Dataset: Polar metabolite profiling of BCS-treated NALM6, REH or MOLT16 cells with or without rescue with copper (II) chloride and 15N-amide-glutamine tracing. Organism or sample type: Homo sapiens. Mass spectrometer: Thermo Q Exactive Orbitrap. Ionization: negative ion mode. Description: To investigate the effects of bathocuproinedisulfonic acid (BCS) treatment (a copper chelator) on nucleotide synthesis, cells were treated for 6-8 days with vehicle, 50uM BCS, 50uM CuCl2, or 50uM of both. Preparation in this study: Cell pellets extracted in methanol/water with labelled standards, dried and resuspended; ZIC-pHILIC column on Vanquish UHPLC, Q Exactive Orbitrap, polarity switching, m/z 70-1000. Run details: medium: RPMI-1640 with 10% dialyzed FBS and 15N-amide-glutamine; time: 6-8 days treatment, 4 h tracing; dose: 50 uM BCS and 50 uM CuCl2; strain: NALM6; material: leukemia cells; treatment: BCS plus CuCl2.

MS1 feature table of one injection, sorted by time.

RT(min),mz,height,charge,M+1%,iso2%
10.22,147.039,8.3e5,-,-,-
10.22,129.016,7.8e5,-,-,-
10.22,157.125,5.1e5,-,-,-
10.22,381.543,3.6e5,2,28,-
10.22,430.061,2.5e5,-,-,-
10.22,136.035,2.4e5,-,-,-
10.22,115.042,2.4e5,-,-,-
10.22,365.037,2.4e5,-,-,-
10.22,232.946,1.9e5,-,-,-
10.22,613.141,1.7e5,-,-,-
10.24,610.076,2.1e5,1,15,-
10.24,71.014,3.0e6,-,-,-
10.24,89.025,2.9e6,-,-,-
10.24,303.531,1.1e6,-,-,-
10.24,217.017,8.2e5,-,-,-
10.24,191.008,5.4e5,-,-,-
10.24,461.025,5.0e5,-,-,-
10.24,442.054,3.1e5,-,-,-
10.24,113.007,2.8e5,-,-,-
10.24,355.053,2.3e5,-,-,-
10.24,116.985,1.9e5,-,-,-
10.24,213.079,1.7e5,-,-,-
10.27,361.019,1.8e6,-,-,-
10.27,191.011,1.4e6,-,-,-
10.27,191.030,1.4e6,-,-,-
10.27,379.029,1.3e6,1,16,11
10.27,147.025,1.1e6,-,-,-
10.27,73.030,8.4e5,-,-,-
10.27,393.038,7.0e5,1,19,-
10.27,190.951,6.7e5,-,-,-
10.27,584.124,6.0e5,1,20,-
10.27,191.033,5.9e5,-,-,-
10.27,168.992,5.8e5,-,-,-
10.27,281.028,5.7e5,-,-,-
10.27,209.041,4.6e5,-,-,-
10.27,401.085,2.9e5,-,-,-
10.27,216.020,2.8e5,-,-,-
10.27,602.135,2.4e5,-,-,-
10.27,614.139,2.4e5,-,-,-
10.27,427.029,2.1e5,-,-,-
10.27,427.008,1.9e5,-,-,-
10.27,482.038,1.8e5,-,-,-
10.27,392.097,1.7e5,-,-,-
10.27,636.044,1.7e5,-,-,-
10.29,653.052,2.4e5,1,22,-
10.29,88.012,2.0e6,-,-,-
10.29,131.000,1.8e6,-,-,-
10.29,208.047,1.0e6,-,-,-
10.29,755.076,3.3e5,-,-,-
10.29,343.017,2.9e5,-,-,-
10.31,425.004,1.8e6,1,22,-
10.32,441.051,2.0e6,-,-,-
10.32,119.037,2.0e6,-,-,-
10.32,443.014,1.8e6,1,16,-
10.32,429.059,1.1e6,-,-,-
10.32,253.051,7.6e5,-,-,-
10.32,502.982,6.5e5,-,-,-
10.32,361.040,5.6e5,-,-,-
10.32,156.014,4.6e5,-,-,-
10.32,539.002,4.3e5,-,-,-
10.32,87.030,4.3e5,-,-,-
10.32,512.090,2.6e5,-,-,-
10.32,233.007,1.7e5,-,-,-
10.34,409.073,2.0e5,-,-,-
10.34,423.040,2.1e6,-,-,-
10.34,343.029,8.3e5,-,-,-
10.34,143.000,7.7e5,-,-,-
10.34,635.042,6.2e5,-,-,-
10.34,87.006,6.1e5,-,-,-
10.34,102.028,6.0e5,-,-,-
10.34,103.004,5.6e5,-,-,-
10.34,86.001,3.9e5,-,-,-
10.34,439.013,3.1e5,-,-,-
10.34,251.018,2.8e5,-,-,-
10.34,398.058,2.2e5,-,-,-
10.34,174.014,2.2e5,-,-,-
10.34,487.021,2.2e5,-,-,-
10.34,457.025,2.1e5,-,-,-
10.34,317.050,1.9e5,-,-,-
10.34,473.080,1.7e5,-,-,-
10.34,237.125,1.7e5,-,-,-
10.37,88.012,1.7e6,-,-,-
10.37,152.982,1.2e6,-,-,-
10.37,129.016,1.0e6,-,-,-
10.37,617.031,1.0e6,1,28,-
10.37,599.021,9.2e5,1,24,-
10.37,146.984,8.1e5,-,-,-
10.37,520.992,7.8e5,1,29,-
10.37,405.029,7.6e5,-,-,-
10.37,89.013,4.6e5,-,-,-
10.37,401.031,3.4e5,-,-,-
10.37,619.082,3.3e5,1,18,-
10.37,299.039,3.1e5,-,-,-
10.37,419.040,2.8e5,-,-,-
10.37,114.021,2.5e5,-,-,-
10.37,425.016,2.2e5,-,-,-
10.37,263.018,2.0e5,-,-,-
10.37,147.044,1.9e5,-,-,-
10.37,250.987,1.9e5,-,-,-
10.37,443.055,1.8e5,-,-,-
10.37,301.018,1.8e5,-,-,-
10.37,129.040,1.8e5,-,-,-
10.38,530.101,1.8e5,-,-,-
10.39,147.037,1.2e6,-,-,-
10.39,341.073,1.1e6,1,25,-
10.39,128.982,6.3e5,-,-,-
10.39,86.033,5.9e5,-,-,-
10.39,366.068,5.8e5,1,30,-
10.39,165.021,3.8e5,-,-,-
10.39,505.032,3.5e5,-,-,-
10.39,205.000,2.5e5,-,-,-
10.39,191.037,2.1e5,-,-,-
10.41,191.030,1.4e6,-,-,-
10.41,129.017,8.3e5,-,-,-
10.41,294.083,6.1e5,-,-,-
10.41,110.026,3.4e5,-,-,-
10.41,129.058,3.2e5,-,-,-
10.41,86.987,2.9e5,-,-,-
10.41,504.010,2.6e5,1,12,-
10.41,381.080,2.1e5,-,-,-
10.41,408.058,1.9e5,-,-,-
10.43,257.982,9.4e5,-,-,-
10.43,601.071,7.3e5,1,21,-
10.43,382.064,5.4e5,-,-,-
10.43,583.061,3.2e5,-,-,-
10.43,338.074,2.9e5,-,-,-
10.43,602.988,2.7e5,-,-,-
10.43,259.985,2.4e5,-,-,-
10.43,600.073,1.9e5,-,-,-
10.43,251.041,1.8e5,-,-,-
10.43,363.069,1.7e5,-,-,-
10.44,161.011,8.0e5,-,-,-
10.44,129.027,6.1e5,-,-,-
10.44,147.027,5.9e5,-,-,-
10.44,427.959,3.7e5,-,-,-
10.44,633.026,2.7e5,-,-,-
10.44,377.035,2.4e5,-,-,-
10.44,381.981,2.3e5,-,-,-
10.44,368.009,1.8e5,-,-,-
10.44,599.056,1.7e5,-,-,-
10.44,424.055,1.7e5,-,-,-
10.46,349.034,2.0e5,-,-,-
10.46,421.025,7.8e5,-,-,-
10.46,163.019,3.4e5,-,-,-
10.46,615.016,3.2e5,-,-,-
10.46,183.972,3.0e5,-,-,-
10.46,141.021,2.4e5,-,-,-
10.48,439.036,3.6e5,-,-,-
10.48,455.085,1.8e5,-,-,-
10.49,399.042,2.8e6,-,-,-
10.49,417.053,2.7e6,1,11,-
10.49,119.000,5.7e5,-,-,-
10.49,227.962,4.3e5,-,-,-
10.49,518.976,3.2e5,-,-,-
10.49,422.989,3.1e5,-,-,-
10.49,489.995,1.9e5,-,-,-
10.51,184.026,1.1e6,-,-,-
10.51,440.999,9.6e5,1,18,-
10.51,76.012,5.2e5,-,-,-
10.51,72.993,4.6e5,-,-,-
10.51,166.016,3.4e5,-,-,-
10.51,113.026,2.4e5,-,-,-
10.51,631.011,2.2e5,-,-,-
10.51,191.092,1.9e5,-,-,-
10.51,83.025,1.7e5,-,-,-
10.51,185.008,1.7e5,-,-,-
10.53,228.997,1.5e6,-,-,-
10.54,437.019,2.3e6,-,-,-
10.54,426.043,2.2e6,-,-,-
10.54,426.955,2.1e6,-,-,-
10.54,189.022,4.4e5,-,-,-
10.54,400.046,4.3e5,-,-,-
10.54,233.012,4.1e5,-,-,-
10.54,140.037,3.8e5,-,-,-
10.54,310.989,2.6e5,-,-,-
10.54,456.994,2.5e5,-,-,-
10.54,147.080,2.4e5,-,-,-
10.54,77.013,1.7e5,-,-,-
10.56,147.038,3.9e5,-,-,-
10.56,438.983,3.4e5,-,-,-
10.56,207.026,3.1e5,-,-,-
10.56,246.975,2.5e5,-,-,-
10.56,116.037,2.5e5,-,-,-
10.56,452.994,2.2e5,-,-,-
10.56,229.013,2.1e5,-,-,-
10.58,459.001,5.6e5,1,19,-
10.58,261.110,4.1e5,-,-,-
10.58,438.023,2.7e5,1,22,-
10.58,428.950,2.0e5,-,-,-
10.59,172.027,1.9e5,-,-,-
10.60,335.074,2.3e5,-,-,-
10.61,245.972,2.8e6,-,-,-
10.61,453.994,5.1e5,1,15,-
10.63,133.016,1.0e6,-,-,-
10.63,154.982,3.2e5,-,-,-
10.63,351.094,2.8e5,-,-,-
10.63,200.975,2.0e5,-,-,-
10.63,128.999,1.9e5,-,-,-
10.66,333.060,6.2e5,-,-,-
10.66,76.970,5.5e5,-,-,-
